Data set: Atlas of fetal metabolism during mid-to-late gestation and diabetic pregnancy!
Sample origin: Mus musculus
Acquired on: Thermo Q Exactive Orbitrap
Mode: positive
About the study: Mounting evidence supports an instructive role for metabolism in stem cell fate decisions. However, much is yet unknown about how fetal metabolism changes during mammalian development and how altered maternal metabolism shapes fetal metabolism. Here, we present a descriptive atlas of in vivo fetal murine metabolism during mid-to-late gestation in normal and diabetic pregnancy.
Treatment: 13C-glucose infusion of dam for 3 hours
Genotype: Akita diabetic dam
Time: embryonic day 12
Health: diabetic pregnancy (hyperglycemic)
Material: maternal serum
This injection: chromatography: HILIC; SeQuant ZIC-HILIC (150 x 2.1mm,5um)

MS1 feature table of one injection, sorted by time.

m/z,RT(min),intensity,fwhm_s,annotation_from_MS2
315.0059,7.98,4.4e5,18,
176.1024,8.09,8.9e6,22,Citrulline; C6H13N3O3 [M+H]+
159.0759,8.09,1.4e6,22,
162.0755,8.09,5.8e5,22,
346.0079,8.09,5.7e5,22,
355.0097,8.19,8.2e5,18,
317.0545,8.19,5.0e5,95,
357.0065,8.19,4.6e5,21,
354.0103,8.24,4.2e5,18,
235.0916,8.34,1.1e7,22,
349.0161,8.34,9.4e5,18,
350.0135,8.34,8.4e5,19,
276.1179,8.34,7.3e5,19,
241.0302,8.45,8.0e5,22,Cystine; C6H12N2O4S2 [M+H]+
372.1887,8.60,5.1e5,32,
315.0778,8.66,1.0e7,51,
231.0604,8.66,6.0e5,16,C8H11N2O6+
429.0200,8.88,5.5e5,23,
293.0459,8.88,3.7e5,26,
293.1505,8.92,5.6e5,26,
413.0425,8.92,4.9e5,41,
526.9966,8.92,3.8e5,23,
293.0383,8.98,4.3e5,23,
192.0497,9.09,2.2e6,16,
508.0011,9.19,7.0e5,19,
104.1071,9.30,3.9e6,12,
337.1704,9.30,3.7e5,16,
427.0937,9.46,5.3e5,16,
331.0438,9.51,1.4e6,28,
293.1281,9.51,9.2e5,25,
175.1435,9.51,4.6e5,16,
293.1076,9.56,1.9e7,22,
293.0469,9.56,4.5e6,12,
293.1552,9.56,4.0e6,25,
102.0537,9.56,1.8e6,12,
132.0614,9.56,3.9e5,22,
293.0968,9.61,8.4e8,28,EDTA; C10H16N2O8 [M+H]+
160.0598,9.61,4.9e6,28,C6H10NO4+
102.0542,9.61,1.9e6,22,
73.2733,9.61,1.4e6,12,
132.0652,9.61,1.1e6,22,C5H10NO3+
294.2334,9.61,6.7e5,31,
88.0385,9.61,5.7e5,12,
247.0916,9.61,5.5e5,28,
293.0416,9.66,7.4e6,25,
293.1464,9.66,4.9e6,18,
585.1853,9.66,2.7e6,25,C20H33N4O16+
293.1627,9.66,1.2e6,31,
722.0658,9.66,3.9e5,25,
623.1322,9.66,3.8e5,25,
292.9589,9.71,3.4e6,13,
471.0049,9.71,6.8e5,35,
293.1384,9.71,6.0e5,31,
292.9684,9.76,1.9e6,32,
73.2736,9.76,1.3e6,22,
293.2247,9.82,2.6e6,13,
203.1495,9.87,1.7e6,26,
293.0547,9.93,3.7e5,13,
293.1330,9.98,9.2e5,19,
293.1232,9.98,8.5e5,16,
293.0465,10.04,1.3e6,16,
100.1121,10.04,1.1e6,20,C6H14N+
315.0782,10.09,1.5e7,86,EDTA; C10H16N2O8 [M+Na]+
504.1838,10.09,3.7e5,92,
293.2253,10.30,6.3e5,29,
293.1286,10.30,4.4e5,19,
118.0861,10.36,5.7e5,19,
189.1591,10.52,7.4e5,19,C9H21N2O2+
293.1099,10.63,5.7e5,25,
210.0602,10.68,1.2e6,19,
293.2318,10.73,6.4e5,22,
293.1544,10.73,5.8e5,13,
191.1383,10.79,5.0e5,22,
331.0522,10.84,6.6e5,74,
425.1859,10.89,7.6e5,19,
116.0705,10.89,6.3e5,39,C5H9NO2 [M+H]+
133.0968,10.94,2.6e6,36,
161.1279,11.15,2.1e6,10,
161.1279,11.27,3.2e6,17,N-Methyllysine; C7H16N2O2 [M+H]+
215.0154,11.32,4.2e5,48,
177.1017,11.44,1.1e6,55,
160.0752,11.44,9.2e5,59,
137.0706,11.74,6.5e5,31,
147.0934,11.91,6.8e5,27,
147.0646,11.91,5.7e5,27,
147.1326,11.91,5.7e5,14,
147.1123,11.97,5.3e7,24,
130.0860,11.97,3.4e6,24,C6H12NO2+
293.2170,11.97,2.3e6,20,
169.0942,11.97,2.3e6,38,
358.1990,11.97,1.4e6,27,
315.1988,11.97,5.2e5,24,
148.1094,11.97,4.0e5,27,
147.1304,12.02,4.5e5,10,
147.0917,12.02,3.7e5,27,
191.0760,12.13,3.9e5,51,
175.0559,12.42,3.7e5,20,
175.1183,12.48,3.7e7,34,Arginine; C6H14N4O2 [M+H]+
197.1002,12.53,5.9e5,30,Arginine; C6H14N4O2 [M+Na]+
176.1159,12.53,5.1e5,30,
189.1340,12.92,4.3e6,27,Homoarginine; C7H16N4O2 [M+H]+
175.1184,13.96,4.1e6,45,Arginine; C6H14N4O2 [M+H]+
118.0861,13.96,6.3e5,269,C5H12NO2+
234.0762,15.48,4.0e5,245,
128.9367,16.34,6.3e5,20,
128.9678,16.34,4.5e5,13,
234.9168,16.39,1.4e7,23,
274.9090,16.39,8.0e6,23,
340.8803,16.39,3.0e6,23,
402.8806,16.39,2.3e6,20,
252.9272,16.39,1.9e6,23,
380.8729,16.39,1.3e6,20,
632.8446,16.39,1.3e6,17,
610.8627,16.39,1.3e6,17,
442.8988,16.39,1.2e6,20,
424.8625,16.39,1.1e6,17,
716.8263,16.39,1.0e6,20,
694.8446,16.39,9.3e5,17,
446.8441,16.39,8.2e5,17,
800.8085,16.39,6.9e5,20,
128.9147,16.39,6.3e5,23,
654.8264,16.39,6.1e5,20,
778.8266,16.39,4.9e5,17,
884.7906,16.39,4.7e5,20,
508.8444,16.39,4.0e5,17,
592.8260,16.39,3.8e5,17,
128.9531,16.45,5.3e7,23,
168.9453,16.45,2.8e7,23,
296.9168,16.45,9.3e6,23,
318.8986,16.45,6.4e6,20,
380.8986,16.45,4.8e6,20,
274.9348,16.45,4.0e6,23,
526.8808,16.45,3.4e6,20,
358.9168,16.45,3.3e6,23,
212.9349,16.45,3.2e6,20,
106.9715,16.45,2.3e6,26,
464.8807,16.45,2.1e6,17,
548.8627,16.45,1.7e6,17,
486.8625,16.45,1.5e6,17,
570.8444,16.45,9.4e5,17,
208.9376,16.45,4.9e5,23,
128.9920,16.50,4.9e5,26,
128.9134,16.50,4.5e5,20,
542.8547,16.56,1.1e6,16,
480.8545,16.56,5.6e5,16,
564.8364,16.56,5.2e5,16,
418.8544,16.56,5.2e5,16,
502.8363,16.56,3.9e5,16,
396.8465,16.56,3.7e5,16,
648.8184,16.56,3.6e5,13,
250.8906,16.61,4.8e6,20,
312.8905,16.61,2.7e6,20,
290.8828,16.61,2.1e6,16,
334.8723,16.61,1.7e6,20,
396.8725,16.61,1.3e6,16,
374.8906,16.61,7.9e5,20,
356.8540,16.61,7.6e5,16,
268.9010,16.61,6.6e5,20,
458.8725,16.61,4.1e5,20,
144.9268,16.67,2.8e7,23,
184.9193,16.67,9.2e6,20,
228.9088,16.67,1.7e6,20,
350.8462,16.67,1.2e6,19,
290.9087,16.67,1.1e6,20,
558.8285,16.67,8.1e5,16,
372.8280,16.67,4.5e5,16,
580.8104,16.67,3.7e5,16,
496.8283,16.67,3.7e5,16,
266.8644,16.72,3.7e6,26,
78.9560,16.72,3.7e6,29,
328.8644,16.72,2.0e6,23,
306.8567,16.72,1.3e6,23,
412.8464,16.72,9.2e5,19,
574.8023,16.72,7.5e5,19,
390.8645,16.72,5.6e5,23,
118.0861,16.72,5.2e5,408,C5H12NO2+
474.8465,16.72,4.0e5,19,
596.7841,16.72,3.6e5,19,
200.8931,16.77,6.9e6,26,
344.8382,16.77,1.6e6,26,
244.8826,16.77,1.5e6,23,
122.9452,16.77,1.1e6,19,
306.8825,16.77,1.1e6,26,
322.8305,16.77,8.6e5,23,
428.8203,16.77,8.1e5,23,
366.8201,16.77,8.0e5,23,
590.7762,16.77,6.5e5,20,
406.8384,16.77,5.1e5,26,
490.8204,16.77,4.2e5,23,
160.9007,16.83,2.2e7,30,
282.8382,16.83,2.8e6,23,
216.8669,16.83,2.7e6,26,
260.8565,16.83,1.8e6,23,
298.8121,16.83,1.3e6,23,
138.9189,16.83,1.1e6,33,
322.8564,16.83,9.5e5,26,
360.8120,16.83,8.0e5,23,
96.9278,16.83,6.5e5,33,
444.7940,16.83,5.9e5,23,
382.7939,16.83,4.9e5,23,
606.7500,16.83,4.4e5,23,
338.8044,16.83,3.8e5,23,
338.8302,16.83,3.6e5,23,
176.8746,16.88,8.6e6,29,
94.9297,16.88,4.1e6,23,
276.8303,16.88,6.1e5,23,
94.9298,17.04,2.9e6,23,
250.0498,17.16,7.0e5,73,C7H17KNO4S+
94.9298,17.32,1.5e6,20,
171.1121,21.64,4.0e5,256,C8H15N2O2+
276.1946,22.73,4.0e5,47,C17H26NO2+
234.0761,22.78,5.9e5,113,
